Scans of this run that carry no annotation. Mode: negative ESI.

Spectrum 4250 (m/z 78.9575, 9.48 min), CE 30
# above 33% of base peak
78.9575

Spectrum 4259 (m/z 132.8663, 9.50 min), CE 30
# above 33% of base peak
132.8662
# below 8%
51.0769 53.2060 53.8942 56.7709 72.7878 88.2176 94.7420

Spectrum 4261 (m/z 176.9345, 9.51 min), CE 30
# above 33% of base peak
78.9574
# 8-33%
158.9239 176.9344

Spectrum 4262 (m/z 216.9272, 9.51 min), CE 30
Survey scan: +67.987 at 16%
# above 33% of base peak
78.9575 96.9680
# 8-33%
198.9160

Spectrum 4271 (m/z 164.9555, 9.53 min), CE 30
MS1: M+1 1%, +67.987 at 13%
# above 33% of base peak
96.9680
# 8-33%
78.9574
# below 8%
75.0073 121.0280

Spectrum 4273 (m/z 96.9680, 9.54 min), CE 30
# above 33% of base peak
78.9574
# 8-33%
96.9680

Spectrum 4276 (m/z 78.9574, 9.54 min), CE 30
# above 33% of base peak
78.9575

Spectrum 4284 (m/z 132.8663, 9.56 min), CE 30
# above 33% of base peak
132.8662
# below 8%
68.9266 71.0123 115.0020

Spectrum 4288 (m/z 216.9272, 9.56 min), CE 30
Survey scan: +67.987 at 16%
# above 33% of base peak
78.9574 96.9680
# 8-33%
198.9164

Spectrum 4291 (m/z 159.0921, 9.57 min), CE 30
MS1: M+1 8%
# above 33% of base peak
159.0919
# 8-33%
96.0631 97.0693 115.1021 140.0529 141.0591
# below 8%
78.0827 78.9575 83.0556 83.9081 84.0633 95.0574 130.9807

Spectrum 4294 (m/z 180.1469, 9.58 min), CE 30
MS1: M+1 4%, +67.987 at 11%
# above 33% of base peak
138.1249
# 8-33%
180.1467
# below 8%
163.1209

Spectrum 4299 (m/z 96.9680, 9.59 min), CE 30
# above 33% of base peak
78.9575
# 8-33%
96.9681

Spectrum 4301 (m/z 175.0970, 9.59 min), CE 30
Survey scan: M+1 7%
# above 33% of base peak
131.0810
# 8-33%
146.9595 175.0966
# below 8%
118.9644 157.0733

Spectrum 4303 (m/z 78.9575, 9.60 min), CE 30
# above 33% of base peak
78.9575

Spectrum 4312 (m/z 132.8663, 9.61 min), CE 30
# above 33% of base peak
132.8663
# below 8%
71.0121 115.0021

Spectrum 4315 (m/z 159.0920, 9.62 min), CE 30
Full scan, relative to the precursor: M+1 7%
# above 33% of base peak
159.0920
# 8-33%
96.0630 97.0693 115.1022 140.0530 141.0591
# below 8%
69.0410 73.0138 74.0198 83.0551 84.0628 85.0691 95.0568 111.0737 112.0579 112.0802 113.0639 113.0862 139.0464 139.0686 140.0742 142.0651

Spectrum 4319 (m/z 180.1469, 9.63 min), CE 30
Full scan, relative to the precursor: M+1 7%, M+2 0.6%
# above 33% of base peak
138.1249
# 8-33%
180.1470
# below 8%
163.1204

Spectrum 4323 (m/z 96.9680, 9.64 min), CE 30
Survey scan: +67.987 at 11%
# above 33% of base peak
78.9574
# 8-33%
96.9680

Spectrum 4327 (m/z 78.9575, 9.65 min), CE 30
# above 33% of base peak
78.9574
# below 8%
62.9625

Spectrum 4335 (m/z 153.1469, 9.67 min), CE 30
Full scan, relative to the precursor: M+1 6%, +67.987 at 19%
# above 33% of base peak
153.1469
# below 8%
50.2067 50.2189 90.0745 120.6125 144.5982

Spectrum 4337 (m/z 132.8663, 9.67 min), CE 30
# above 33% of base peak
132.8663
# 8-33%
115.0019
# below 8%
50.8449 51.5776 71.0122

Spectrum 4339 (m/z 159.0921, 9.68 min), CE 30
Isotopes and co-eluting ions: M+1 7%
# above 33% of base peak
159.0920
# 8-33%
96.0631 97.0694 115.1021 140.0529 141.0591
# below 8%
69.0411 73.0138 74.0202 83.0555 84.0630 95.0568 98.0756 111.0740 112.0578 112.0802 113.0644 113.0865 139.0473 139.0692 140.0745 142.0653

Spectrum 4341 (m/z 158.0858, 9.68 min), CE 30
# above 33% of base peak
158.0857
# 8-33%
96.0630 114.0962 139.0466 140.0534
# below 8%
52.9892 95.0571 99.9244 112.1340 115.9190

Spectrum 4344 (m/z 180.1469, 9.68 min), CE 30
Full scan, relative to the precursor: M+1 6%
# above 33% of base peak
138.1249
# 8-33%
180.1475
# below 8%
163.1204

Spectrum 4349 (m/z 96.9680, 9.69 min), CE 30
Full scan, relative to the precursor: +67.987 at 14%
# above 33% of base peak
78.9575
# 8-33%
96.9681

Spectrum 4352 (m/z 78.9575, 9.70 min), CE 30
# above 33% of base peak
78.9575
# below 8%
74.9271

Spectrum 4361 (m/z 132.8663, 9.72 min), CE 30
# above 33% of base peak
132.8662
# below 8%
71.0120 97.9678 115.0018

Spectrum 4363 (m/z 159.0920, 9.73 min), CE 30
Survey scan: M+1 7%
# above 33% of base peak
159.0920
# 8-33%
96.0630 97.0694 115.1021 140.0529 141.0593
# below 8%
69.0409 73.0138 74.0199 83.0554 84.0628 95.0570 98.0757 111.0741 112.0581 112.0801 113.0640 139.0466 139.0687 140.0749 141.0810 142.0649

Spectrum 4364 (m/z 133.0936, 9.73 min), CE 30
# above 33% of base peak
115.0020 133.0936
# 8-33%
71.0120

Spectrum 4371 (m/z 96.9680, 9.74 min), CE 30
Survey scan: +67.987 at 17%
# above 33% of base peak
78.9575
# 8-33%
96.9681

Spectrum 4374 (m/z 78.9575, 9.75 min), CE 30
# above 33% of base peak
78.9575

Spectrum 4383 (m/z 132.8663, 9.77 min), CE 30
# above 33% of base peak
132.8662
# below 8%
71.0122 115.0021 129.9771

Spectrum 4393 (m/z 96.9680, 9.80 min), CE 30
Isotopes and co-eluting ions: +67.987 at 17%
# above 33% of base peak
78.9575
# 8-33%
96.9680

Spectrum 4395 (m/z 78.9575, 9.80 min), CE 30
# above 33% of base peak
78.9575
# below 8%
58.9365 65.2614 74.7732

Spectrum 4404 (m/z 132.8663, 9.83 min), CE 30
# above 33% of base peak
132.8662
# below 8%
54.1549 72.1802 118.5748 119.6376

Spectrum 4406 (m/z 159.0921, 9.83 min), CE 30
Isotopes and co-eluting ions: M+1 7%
# above 33% of base peak
159.0920
# 8-33%
96.0633 97.0690 115.1021 140.0532 141.0590
# below 8%
69.0410 73.0137 95.0571 102.9872 130.9824 140.0748

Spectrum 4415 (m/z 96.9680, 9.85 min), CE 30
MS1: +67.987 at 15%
# above 33% of base peak
78.9574
# 8-33%
96.9679

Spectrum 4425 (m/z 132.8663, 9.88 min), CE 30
# above 33% of base peak
132.8662
# below 8%
62.8006 74.8302

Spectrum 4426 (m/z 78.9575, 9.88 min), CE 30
# above 33% of base peak
78.9575
# below 8%
77.6942

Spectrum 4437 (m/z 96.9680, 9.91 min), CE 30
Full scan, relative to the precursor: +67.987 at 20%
# above 33% of base peak
78.9574
# 8-33%
96.9679

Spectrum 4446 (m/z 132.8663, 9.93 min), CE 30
# above 33% of base peak
132.8662
# below 8%
66.2960 76.8770 87.1945

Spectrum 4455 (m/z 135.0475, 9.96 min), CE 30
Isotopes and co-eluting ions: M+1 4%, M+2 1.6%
# above 33% of base peak
91.0576
# 8-33%
117.0144 135.0473
# below 8%
73.0246

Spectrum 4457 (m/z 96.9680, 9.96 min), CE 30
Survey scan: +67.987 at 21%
# above 33% of base peak
78.9575
# 8-33%
96.9679

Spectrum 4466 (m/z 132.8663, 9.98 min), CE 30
# above 33% of base peak
132.8662
# below 8%
55.6620 61.2603 98.9018 115.0020

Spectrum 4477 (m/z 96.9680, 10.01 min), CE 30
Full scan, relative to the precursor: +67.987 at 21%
# above 33% of base peak
78.9575
# 8-33%
96.9681

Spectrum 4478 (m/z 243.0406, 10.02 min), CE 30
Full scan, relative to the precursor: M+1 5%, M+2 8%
# above 33% of base peak
75.0117 122.0233 123.0296
# 8-33%
64.9510 88.0360 146.9601 153.9959 174.9548
# below 8%
201.0571 243.0410

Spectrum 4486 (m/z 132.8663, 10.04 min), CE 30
# above 33% of base peak
132.8662
# below 8%
71.0121 85.4373 96.3467 115.0021

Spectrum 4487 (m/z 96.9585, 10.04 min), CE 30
# above 33% of base peak
78.9575 96.9585
# below 8%
79.9558

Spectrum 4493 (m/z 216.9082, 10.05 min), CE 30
# above 33% of base peak
96.9585
# below 8%
216.9084

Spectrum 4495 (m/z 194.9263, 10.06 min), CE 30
# above 33% of base peak
96.9585

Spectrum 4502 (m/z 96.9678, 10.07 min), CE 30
# above 33% of base peak
78.9575 79.9557

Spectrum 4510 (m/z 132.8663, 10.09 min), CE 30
# above 33% of base peak
132.8662
# below 8%
50.9272 51.9031 71.0122 104.0899 115.0025

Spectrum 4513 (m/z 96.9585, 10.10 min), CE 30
# above 33% of base peak
96.9585
# 8-33%
78.9575
# below 8%
79.9557

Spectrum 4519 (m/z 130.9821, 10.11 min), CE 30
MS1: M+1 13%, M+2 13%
# above 33% of base peak
78.1299 97.3109 101.5818 105.6173

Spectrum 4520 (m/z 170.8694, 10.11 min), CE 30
# above 33% of base peak
126.8795

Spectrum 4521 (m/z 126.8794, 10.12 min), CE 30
# above 33% of base peak
126.8794
# below 8%
55.1854 59.1979 65.8306 67.4772 87.4492 122.5795

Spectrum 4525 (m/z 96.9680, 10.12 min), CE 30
# above 33% of base peak
78.9575
# 8-33%
79.9557

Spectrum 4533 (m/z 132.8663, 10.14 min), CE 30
# above 33% of base peak
132.8661
# below 8%
58.4341 78.3193 84.7075

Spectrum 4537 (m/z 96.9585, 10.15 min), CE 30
# above 33% of base peak
78.9575 96.9585
# below 8%
79.9556

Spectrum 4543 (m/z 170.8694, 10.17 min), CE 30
# above 33% of base peak
126.8794

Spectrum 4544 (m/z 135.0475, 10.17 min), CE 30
# above 33% of base peak
91.0576
# 8-33%
54.0331 80.8688 118.1110 135.0469

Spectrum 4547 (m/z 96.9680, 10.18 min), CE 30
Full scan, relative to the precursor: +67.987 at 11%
# above 33% of base peak
78.9574
# below 8%
79.9558

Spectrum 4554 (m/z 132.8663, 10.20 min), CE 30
# above 33% of base peak
132.8662
# below 8%
52.2656 58.3501 79.7191 85.2089

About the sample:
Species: Homo sapiens
MS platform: Thermo Q Exactive Plus Orbitrap
Preparation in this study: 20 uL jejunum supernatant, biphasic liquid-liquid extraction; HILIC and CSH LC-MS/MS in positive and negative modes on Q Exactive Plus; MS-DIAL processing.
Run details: material: jejunum lumen supernatant; time: time point 2; method: HILIC, negative mode; factor: Time point 2
Data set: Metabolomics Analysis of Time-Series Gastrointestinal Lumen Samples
